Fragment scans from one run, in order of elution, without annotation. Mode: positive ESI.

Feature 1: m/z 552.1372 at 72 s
mass	relative abundance
310.0898	5
385.0278	5
386.0284	78
387.0023	100
387.9997	21
477.2291	10

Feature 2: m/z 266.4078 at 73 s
mass	relative abundance
150.9469	7
165.0681	7
179.0534	10
207.0738	12
211.9485	8
220.9695	7
222.0099	7
223.0001	35
223.9132	10
224.9798	10
237.9341	100
238.9720	30
239.9241	6
247.0033	15
247.9541	14
255.9304	23
256.3224	9
256.9651	6

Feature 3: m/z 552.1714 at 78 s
mass	relative abundance
386.0057	79
387.0027	100
388.0042	23

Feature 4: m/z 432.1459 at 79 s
mass	relative abundance
222.9822	5
265.9399	5
266.9613	97
267.9626	12
385.9932	100
386.9986	18
388.9761	5
413.1272	5
414.0564	4
414.9985	5

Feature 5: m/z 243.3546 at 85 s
mass	relative abundance
137.0382	6
141.0402	9
148.9693	5
165.0114	15
167.0417	20
169.0446	4
178.9313	4
181.0706	6
183.0536	100
199.0492	28
201.0452	5
205.1719	4
207.0394	54
211.0327	7
223.0418	19
224.0536	8
225.0235	88
225.9829	8

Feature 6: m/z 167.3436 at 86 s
mass	relative abundance
110.0844	31
119.0819	35
121.0899	49
124.0141	100
124.9908	75
137.1149	32
147.0671	55
148.9037	24

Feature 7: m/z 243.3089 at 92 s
mass	relative abundance
123.0654	9
149.0233	5
153.0684	5
155.0837	9
165.0632	9
167.0354	24
169.0383	13
180.9995	24
183.0207	19
192.9778	7
199.0168	100
207.0119	16
211.0326	21
225.0043	24

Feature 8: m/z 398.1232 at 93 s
mass	relative abundance
269.9635	16
296.0256	9
314.0578	14
333.9781	4
336.0396	20
337.1200	7
340.0225	4
350.0727	8
351.0699	4
352.0833	13
353.0029	12
354.0137	100
354.9837	9
362.1078	9
375.9088	4
378.0669	14
379.0352	9
380.0626	35

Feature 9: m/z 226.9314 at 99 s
mass	relative abundance
166.9808	5
169.0190	100
177.0056	5
180.9967	15
208.0054	4
209.0731	22

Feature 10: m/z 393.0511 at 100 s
mass	relative abundance
149.0343	13
163.0783	16
169.0293	10
214.0532	12
265.0279	28
266.0701	24
291.1243	16
304.1212	21
306.0948	16
307.9859	25
329.0643	23
347.0772	14
350.0803	19
364.0939	61
365.0737	100
366.0805	19
374.0779	34
375.0498	28

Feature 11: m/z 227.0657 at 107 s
mass	relative abundance
165.0602	7
167.0859	6
169.0195	100
176.9639	8
180.9978	21
208.9905	25
209.1159	4

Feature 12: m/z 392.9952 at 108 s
mass	relative abundance
148.9746	17
163.0477	16
214.0076	17
265.0428	37
266.0525	18
291.0286	23
304.1051	33
306.0462	18
347.0801	22
349.0101	18
350.1089	41
351.0688	22
364.0719	50
365.0622	100
365.9872	17
374.0966	37
375.1144	36
376.0154	22

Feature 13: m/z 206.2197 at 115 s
mass	relative abundance
109.1467	30
154.1795	36
162.9285	32
176.9758	18
182.9771	32
186.9379	100
188.1203	25
188.8653	18

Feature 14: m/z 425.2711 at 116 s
mass	relative abundance
310.1073	17
364.0560	10
366.0762	10
381.0030	6
382.0838	50
383.1037	10
389.0182	6
392.1057	9
393.0902	33
394.1025	8
395.9654	7
402.3642	8
402.9979	5
403.8731	6
406.0864	19
407.0468	100
408.0193	31
408.9966	11

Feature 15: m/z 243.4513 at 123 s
mass	relative abundance
123.0708	8
155.0013	13
165.0195	6
166.9954	25
169.0301	12
181.0188	31
183.1797	8
193.0875	6
199.0177	100
199.9993	4
207.0964	7
210.9983	37
212.0318	6
214.9897	5
223.1188	5
224.0758	11
224.9309	19
225.9904	6

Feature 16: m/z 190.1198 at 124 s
mass	relative abundance
157.8968	80
160.2093	54
165.1392	75
165.9593	92
167.8344	70
171.0480	82
172.1173	97
172.9279	100
178.1467	70

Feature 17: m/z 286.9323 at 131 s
mass	relative abundance
139.0503	45
165.0234	92
183.0908	28
190.9926	26
205.0782	25
209.1431	44
219.1384	27
221.0588	38
227.0493	35
237.0589	34
240.9173	67
241.1041	37
255.1036	44
263.7677	33
267.0361	36
268.0014	100
269.0709	57
270.0251	33

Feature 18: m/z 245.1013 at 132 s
mass	relative abundance
120.0674	77
155.0506	11
165.0409	11
166.9753	14
169.0111	14
181.0155	26
183.0370	16
186.1921	10
198.9940	100
199.8299	11
200.0276	10
209.9326	11
210.9819	31
212.0218	39
217.0438	63
225.0385	23
226.0750	25
226.9964	11

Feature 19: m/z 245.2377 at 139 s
mass	relative abundance
120.0639	84
165.0094	12
167.0728	11
181.0099	16
183.0163	16
199.0464	100
200.0147	12
207.0458	17
211.0119	47
211.9684	27
212.9942	16
215.0760	24
217.0776	65
224.9605	25
225.9846	31
227.0560	40
227.8879	25
229.0896	16

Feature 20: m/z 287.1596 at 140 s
mass	relative abundance
165.0285	100
205.0232	17
209.0601	28
219.1666	17
227.0175	78
227.9183	36
231.0712	37
241.1345	35
242.0041	35
243.1538	23
253.0282	21
255.0856	32
256.0622	19
263.9417	24
267.0499	45
267.9742	76
269.1431	34
270.0345	31

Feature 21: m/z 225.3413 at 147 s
mass	relative abundance
121.0091	6
125.1469	6
150.9551	8
164.0575	7
164.9946	18
169.9595	6
173.8968	7
177.0307	22
179.0446	29
182.0576	9
183.0748	11
184.9903	8
195.0280	8
199.9738	8
200.9149	17
205.0574	26
207.0195	100
208.9568	13

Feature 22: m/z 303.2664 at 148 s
mass	relative abundance
155.0611	26
163.1331	66
181.0438	36
220.9595	18
242.0281	15
246.9629	22
248.0937	61
253.0581	17
259.0116	26
272.0642	35
278.8198	14
279.7377	18
280.7787	40
283.0934	42
284.1320	49
285.1129	100
286.0536	27
298.2343	20

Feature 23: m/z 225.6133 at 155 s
mass	relative abundance
121.1276	29
136.9637	10
151.0260	43
165.0283	89
173.8655	15
176.9741	46
178.0877	22
179.1128	42
179.9772	11
182.0158	19
182.9508	10
189.0661	11
200.9562	10
204.9389	17
205.9923	23
207.0065	100
208.8490	38
210.0219	10

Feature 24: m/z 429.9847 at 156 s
mass	relative abundance
310.1241	53
311.1420	15
338.1524	9
365.1093	15
368.1298	30
369.1044	10
370.0370	11
384.0965	14
386.1458	37
387.1300	9
402.1652	15
402.9619	9
404.0700	12
410.0864	100
411.0678	35
411.9288	8
412.1459	9
413.1231	10

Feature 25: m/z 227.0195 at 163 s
mass	relative abundance
103.0220	5
104.9292	4
107.0227	12
109.1016	9
110.9921	5
122.9902	5
149.9827	7
151.0089	8
152.9247	4
163.0401	10
164.9234	9
167.0681	20
176.8656	4
178.9594	4
181.0888	16
206.8932	4
209.0797	100
209.9904	4

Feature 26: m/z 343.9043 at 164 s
mass	relative abundance
249.9732	6
251.9780	78
253.0242	9
266.9929	10
268.9187	100
269.9911	12
282.9771	18
285.9911	5
287.2325	5
287.9630	16
289.1468	5
290.1623	6
295.9666	5
296.9974	7
297.9453	24
309.9440	8
324.1089	8
325.9506	16

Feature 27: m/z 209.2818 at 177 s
mass	relative abundance
135.0231	24
137.0844	14
181.0696	100
188.9883	78
190.0528	13
190.9201	20
191.0950	21

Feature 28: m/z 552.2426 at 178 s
mass	relative abundance
309.9799	6
405.0116	10
406.0745	7
448.9905	32
449.9871	24
461.9742	6
463.0156	8
477.1838	5
486.9923	6
489.0384	6
494.7424	10
494.9657	13
495.7070	5
495.9880	9
506.0099	100
507.0109	34
508.0646	7
533.9355	10

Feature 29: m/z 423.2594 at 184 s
mass	relative abundance
253.0366	8
254.0350	4
269.0366	7
287.0076	9
305.0341	8
325.0420	4
353.0577	22
354.0460	5
359.0647	4
369.0340	10
371.0226	27
372.0371	9
387.0004	29
388.0610	7
389.0527	5
404.9995	100
406.0184	28
407.0624	9

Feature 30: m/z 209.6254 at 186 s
mass	relative abundance
149.1278	38
151.0027	49
166.8655	38
177.8964	38
189.8090	37
190.0276	72
191.1003	100
191.8657	61
192.9280	46
207.9906	40

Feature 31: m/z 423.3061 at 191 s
mass	relative abundance
253.0424	8
269.0129	10
287.0036	8
305.0146	9
324.9672	4
335.0025	4
336.1331	8
353.0254	15
368.9575	4
371.0291	21
372.0303	5
377.0224	5
382.1898	5
386.9760	22
388.0027	6
405.0117	100
405.9998	22
407.0155	11

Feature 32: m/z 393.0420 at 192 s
mass	relative abundance
163.0616	18
201.0547	12
213.9965	12
227.0531	14
265.0132	30
266.0412	13
273.0262	15
291.0376	22
311.0702	14
329.0765	39
335.0720	18
347.0882	26
357.0467	18
364.1260	42
365.1023	100
366.1016	16
374.0876	15
375.0815	27

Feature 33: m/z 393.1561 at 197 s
mass	relative abundance
163.0060	11
201.0092	14
214.0948	11
229.0480	11
265.0560	25
266.0143	12
267.0669	10
273.0695	11
311.0474	13
329.1005	28
330.0847	12
335.0859	15
347.0835	24
357.0875	14
364.0760	19
365.0789	100
366.0829	14
375.0957	15

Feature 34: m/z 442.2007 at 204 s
mass	relative abundance
235.0907	10
377.1064	8
377.9737	4
405.9803	12
423.9852	100
425.0017	28
426.0379	6

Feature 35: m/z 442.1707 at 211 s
mass	relative abundance
209.0525	10
235.0874	100
356.0776	7
375.1111	29
376.1007	42
377.0868	74
378.0547	15
394.1034	9
395.0846	5
396.0669	9
398.1070	6
406.1410	5
407.0978	7
421.9809	10
422.1588	6
423.0612	13
424.0713	18
425.1343	8

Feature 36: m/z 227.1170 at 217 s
mass	relative abundance
107.1382	27
120.9908	26
132.9910	21
141.0452	35
151.0030	43
153.0516	23
160.9906	22
164.9677	23
167.0040	51
179.0272	100
180.1155	29
181.0858	24
182.0807	35
182.9764	46
206.9604	97
208.0655	93
209.1391	21
212.2724	43

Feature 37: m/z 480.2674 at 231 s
mass	relative abundance
183.0217	13
209.0514	21
227.0702	100
228.0627	13
367.0301	14
457.5262	6
458.0711	5
462.9481	10
465.0053	6

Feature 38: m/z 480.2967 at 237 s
mass	relative abundance
167.0319	5
183.0434	20
209.0447	27
227.0572	100
228.1277	12
367.0121	9
420.9916	5
436.0291	6
457.5273	5
462.9762	8
465.0348	5

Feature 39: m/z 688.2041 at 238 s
mass	relative abundance
417.9576	6
418.9697	5
432.0036	6
434.9930	39
435.9772	5
450.0787	7
599.9549	23
600.7740	5
642.0144	10
643.0194	9
643.9564	100
644.5157	8
644.9165	32

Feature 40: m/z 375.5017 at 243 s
mass	relative abundance
163.0173	100
175.0506	36
178.0173	53
201.0279	71
227.0427	54
228.9920	43
247.0298	29
255.0223	23
265.0560	84
291.0488	42
311.0369	24
329.0521	54
334.0806	24
339.0033	37
347.1061	39
356.0792	27
357.0368	81
358.0816	38

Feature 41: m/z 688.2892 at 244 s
mass	relative abundance
375.1332	7
417.9803	6
435.0208	45
436.0146	9
599.0026	12
599.9799	31
600.9254	9
622.0322	12
623.0399	16
624.0049	23
624.9921	12
626.0175	7
641.9817	13
643.0313	9
643.9597	100
644.8392	23
645.0335	8
669.0896	6

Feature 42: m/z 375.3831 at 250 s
mass	relative abundance
163.0694	20
169.0538	25
183.1303	21
200.9957	21
209.0142	37
227.0630	100
247.0677	17
265.0977	22
288.1074	18
330.1120	23
331.0056	31
338.0089	16
339.0314	22
347.1124	28
348.1132	25
356.1173	52
357.0266	49
358.0800	44

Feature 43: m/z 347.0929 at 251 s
mass	relative abundance
121.0182	17
121.8747	4
136.0631	10
137.0560	17
139.0360	79
139.9834	7
167.0188	11
209.0576	100
210.1057	9
227.0540	34
228.1440	4
269.8589	5
284.0199	4
323.0223	5
328.0998	5
329.0671	69
330.0508	5
331.0475	5

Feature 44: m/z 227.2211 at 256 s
mass	relative abundance
104.9566	13
105.1178	21
108.9801	15
123.0843	14
140.0533	13
150.9834	30
151.1682	8
153.0214	6
162.9469	10
164.9944	8
167.0763	9
167.9991	10
171.0348	14
177.0636	11
177.2074	6
182.9846	63
183.1140	21
209.0366	100

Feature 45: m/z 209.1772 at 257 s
mass	relative abundance
122.9826	31
141.0442	8
148.9751	28
153.0516	56
161.8654	19
162.1124	45
162.9981	7
166.9874	49
180.9172	35
181.2235	10
188.1223	12
190.0057	33
191.0704	100
193.0000	8
199.1156	17

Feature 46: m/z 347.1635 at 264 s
mass	relative abundance
121.0527	65
139.0462	73
167.0733	11
209.0474	86
210.0493	9
329.0711	100
330.0377	16

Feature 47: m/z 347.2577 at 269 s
mass	relative abundance
121.0475	86
122.0146	6
139.0405	91
140.1039	8
166.9765	12
191.0774	4
209.0662	100
209.9900	16
227.0391	5
286.0238	5
304.0208	5
318.0954	9
327.9668	13
329.0581	97
330.0972	20

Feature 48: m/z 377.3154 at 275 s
mass	relative abundance
162.9767	25
201.0412	20
239.0389	13
265.0546	96
313.1260	40
314.0517	11
323.0808	9
331.0580	46
332.0857	15
334.0663	31
341.0614	22
346.0988	13
348.0364	25
349.0394	27
350.0423	11
358.0512	19
359.0580	100
360.0945	33

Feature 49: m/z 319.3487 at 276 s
mass	relative abundance
111.0943	68
167.0186	6
209.0552	100
210.0320	7
230.0459	14
234.9748	10
258.1322	4
273.9773	5
276.0508	26
277.0500	6
283.1226	9
298.9044	5
300.0725	15
301.0856	12

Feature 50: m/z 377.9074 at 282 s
mass	relative abundance
171.9810	11
207.9814	7
215.9904	4
218.0085	4
234.9568	5
278.0491	7
290.0237	4
332.1128	6
334.1203	100
335.1172	23
360.0860	4

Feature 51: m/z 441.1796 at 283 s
mass	relative abundance
357.0921	13
375.0758	100
376.0650	22
377.1136	29
378.1046	4
393.0471	16
398.0977	20
424.1176	5

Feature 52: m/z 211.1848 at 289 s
mass	relative abundance
109.1147	10
123.0108	82
132.9904	13
140.0218	34
141.1345	79
145.0756	43
166.9888	9
175.0216	100
179.0826	6
192.9867	93

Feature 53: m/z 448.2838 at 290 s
mass	relative abundance
151.0670	6
165.0683	4
193.0727	61
194.0471	7
211.0555	54
342.0967	6
343.0681	100
344.0449	14
352.0728	7
421.9145	8
425.1040	8
425.4153	7
425.9171	28
426.5183	11
431.0783	4
433.0802	8

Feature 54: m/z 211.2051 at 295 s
mass	relative abundance
123.0214	18
135.0551	8
141.0166	13
149.0986	9
151.0672	5
159.0103	7
161.0044	6
163.0418	35
165.0552	6
167.0093	17
174.9674	12
177.1045	17
181.0174	17
191.0541	48
193.0592	100

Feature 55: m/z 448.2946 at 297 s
mass	relative abundance
191.0738	5
193.0842	14
209.0856	100
210.0932	20
211.0706	7
342.0746	5
344.0729	4
431.0404	6
433.0294	4

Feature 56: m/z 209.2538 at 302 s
mass	relative abundance
107.0217	13
108.0202	6
123.1329	25
130.9617	12
132.0360	8
137.0723	13
147.1780	13
163.1803	23
165.0632	25
176.9212	13
191.0365	100
192.0837	8
193.0528	6

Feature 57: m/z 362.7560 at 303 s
mass	relative abundance
192.9921	100
194.0057	11
208.0230	7
209.0374	24
210.0445	5

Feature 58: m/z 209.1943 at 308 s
mass	relative abundance
105.1180	12
109.1354	5
123.0687	36
131.0578	7
132.0871	9
133.0781	28
135.0464	22
145.0550	6
146.9941	5
149.0228	19
151.0812	19
159.0114	6
163.0347	38
165.0273	14
167.0641	8
177.0283	30
181.0138	7
191.0332	100

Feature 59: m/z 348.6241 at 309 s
mass	relative abundance
192.9927	100
193.9906	10
208.0461	21
209.0504	68
210.0453	8

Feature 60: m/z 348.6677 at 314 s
mass	relative abundance
191.0210	5
193.0232	100
194.0183	7
208.0238	15
209.0166	82

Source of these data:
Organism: Fungi
MS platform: amaZon X
Study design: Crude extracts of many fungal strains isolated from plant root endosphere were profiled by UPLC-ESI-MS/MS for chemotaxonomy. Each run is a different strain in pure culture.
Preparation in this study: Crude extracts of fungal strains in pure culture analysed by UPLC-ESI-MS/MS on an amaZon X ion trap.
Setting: root endosphere isolate
Material: crude extract of pure fungal culture
Method: UPLC-ESI-MS/MS, amaZon X
Project: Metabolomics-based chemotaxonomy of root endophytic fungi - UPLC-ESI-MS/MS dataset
